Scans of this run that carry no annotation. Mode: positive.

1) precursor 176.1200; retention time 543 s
135.043 / 11%
135.927 / 8%
136.021 / 7%
153.937 / 41%
176.118 / 100%

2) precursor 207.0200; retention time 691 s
115.964 / 100%
116.972 / 3%
133.975 / 39%
156.990 / 5%
165.991 / 8%
184.002 / 15%

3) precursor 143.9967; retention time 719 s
56.965 / 15%
60.958 / 10%
61.928 / 4%
62.929 / 14%
70.013 / 14%
79.018 / 100%
81.014 / 2%
84.960 / 67%
88.023 / 70%
97.008 / 6%
97.028 / 3%
102.970 / 17%
103.955 / 8%
116.972 / 3%
118.967 / 3%
119.969 / 3%
120.024 / 9%
120.965 / 22%
120.981 / 7%
121.966 / 76%
122.019 / 34%

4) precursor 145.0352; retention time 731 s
62.929 / 9%
84.960 / 12%
97.008 / 9%
102.970 / 3%
103.955 / 7%
121.966 / 57%
122.019 / 100%

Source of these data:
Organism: Homo sapiens
Mass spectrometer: Q Exactive
Clinical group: sleep deprivation
Extract: methanol-water (4:1)
Sampling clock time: 11:15
Time: Visit1
Material: blood plasma
Method: C18 positive mode Q Exactive
Title: ONR Primary - Human-Plasma
